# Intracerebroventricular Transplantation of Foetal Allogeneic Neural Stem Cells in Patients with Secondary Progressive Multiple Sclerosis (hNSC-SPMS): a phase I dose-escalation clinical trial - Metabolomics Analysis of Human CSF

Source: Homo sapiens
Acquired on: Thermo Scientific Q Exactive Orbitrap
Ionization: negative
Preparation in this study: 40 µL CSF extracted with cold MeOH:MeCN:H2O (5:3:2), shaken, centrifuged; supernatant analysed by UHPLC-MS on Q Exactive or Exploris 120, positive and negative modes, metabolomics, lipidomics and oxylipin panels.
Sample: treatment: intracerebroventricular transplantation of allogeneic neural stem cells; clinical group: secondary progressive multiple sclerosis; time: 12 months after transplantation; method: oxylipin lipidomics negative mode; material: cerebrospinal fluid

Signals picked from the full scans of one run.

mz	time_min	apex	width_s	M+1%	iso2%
589.0864	5.31	6.1e5	3	44	72
449.0433	5.32	1.1e6	2	32	26
137.0263	5.32	3.8e5	2	-	-
523.0619	5.34	8.4e5	2	43	27
299.0264	5.35	1.8e6	3	-	-
463.0590	5.38	2.5e6	3	37	22
371.0659	5.39	9.0e5	4	27	17
599.0603	5.40	3.1e6	2	51	36
645.0659	5.40	1.2e6	2	53	37
635.0370	5.40	6.9e5	2	49	71
509.0096	5.40	4.8e5	2	45	24
449.3121	5.42	8.1e5	3	26	4
523.0621	5.43	1.4e6	4	45	31
447.0642	5.44	3.6e5	5	38	22
671.1000	5.48	9.4e6	3	62	48
707.0768	5.48	4.6e5	3	62	75
581.0490	5.48	4.0e5	3	56	35
568.3621	5.50	1.0e6	2	30	6
327.2331	5.51	9.3e5	2	21	-
375.2753	5.52	3.6e6	3	22	-
365.2465	5.52	7.1e5	3	21	36
255.2329	5.52	4.5e5	3	17	-
299.0265	5.55	2.6e6	5	-	-
300.0256	5.55	4.9e5	3	-	-
707.0769	5.56	1.1e6	2	61	74
731.1575	5.56	6.9e5	2	65	48
671.1002	5.57	1.0e7	2	61	47
717.1056	5.57	4.5e6	2	62	48
567.0884	5.57	3.3e6	3	48	32
581.0493	5.57	5.7e5	2	60	40
447.0642	5.59	4.5e6	2	38	23
599.0602	5.59	7.6e5	3	53	37
365.2464	5.59	7.0e5	3	23	36
493.0695	5.59	4.8e5	2	37	21
376.2787	5.59	3.9e5	3	-	-
537.1140	5.59	3.6e5	2	49	27
303.2330	5.61	1.8e6	2	25	-
255.2329	5.61	9.7e5	3	18	-
283.2643	5.61	5.5e5	4	20	-
112.9842	5.61	3.7e5	5	-	-
100.9322	5.61	3.6e5	5	-	-
508.3152	5.62	5.3e5	4	42	26
460.0939	5.62	4.2e5	3	-	-
461.1160	5.63	3.9e8	3	43	27
507.1211	5.63	1.8e8	4	44	27
389.0765	5.63	1.4e7	3	29	16
371.0659	5.63	7.1e6	3	28	17
511.1159	5.63	3.9e6	4	32	5
593.1224	5.63	3.4e6	2	52	39
551.1477	5.63	2.2e6	4	54	34
743.1395	5.63	2.2e6	2	72	56
460.0801	5.63	1.5e6	2	-	-
435.0821	5.63	1.4e6	3	27	15
445.0844	5.63	1.2e6	3	41	23
683.1732	5.63	6.2e5	2	60	41
317.0369	5.63	5.3e5	3	22	-
359.0837	5.63	5.3e5	2	22	-
465.1094	5.63	7.4e6	3	30	5
299.0264	5.63	2.2e6	3	-	-
417.0717	5.63	1.2e6	3	32	19
373.0455	5.63	9.4e5	3	30	20
597.0802	5.63	7.6e5	2	51	43
565.1646	5.63	3.6e5	4	-	-
497.0927	5.64	8.1e6	4	35	52
501.0870	5.64	7.8e5	4	27	-
282.9949	5.64	4.4e5	3	-	-
460.0773	5.65	6.3e5	2	-	-
521.0823	5.65	3.0e6	2	48	32
611.1326	5.65	5.2e5	2	41	37
279.2330	5.66	4.7e5	2	14	-
313.0785	5.68	1.2e8	2	26	14
165.0398	5.68	7.9e7	2	4	7
655.1592	5.68	3.8e7	2	58	41
239.0593	5.68	3.0e7	2	2	9
223.0279	5.68	2.7e7	2	2	10
149.0084	5.68	2.0e7	2	3	7
297.0471	5.68	1.9e7	2	-	-
166.0394	5.68	7.9e6	2	5	3
671.0998	5.68	5.3e6	1	59	46
387.0973	5.68	4.5e6	2	32	17
135.0471	5.68	4.0e6	2	4	4
240.0582	5.68	3.8e6	2	11	6
224.0272	5.68	3.6e6	2	7	7
298.0462	5.68	3.5e6	2	-	-
645.1305	5.68	3.4e6	2	54	72
299.0438	5.68	2.4e6	2	-	-
316.0741	5.68	2.0e6	2	8	3
150.0080	5.68	1.9e6	2	4	4
209.0665	5.68	1.4e6	2	7	4
599.0603	5.68	1.4e6	2	53	38
317.0714	5.68	7.2e5	2	7	-
137.0263	5.68	5.5e5	2	-	-
433.1030	5.68	4.1e5	2	33	21
707.0764	5.68	3.6e5	1	56	71
359.0838	5.68	3.6e5	2	29	11
731.0671	5.75	4.5e5	6	-	-
521.0826	5.77	3.5e7	3	50	33
611.1330	5.77	6.3e6	3	56	38
567.0883	5.77	4.0e6	3	46	30
647.1097	5.77	2.1e6	2	56	72
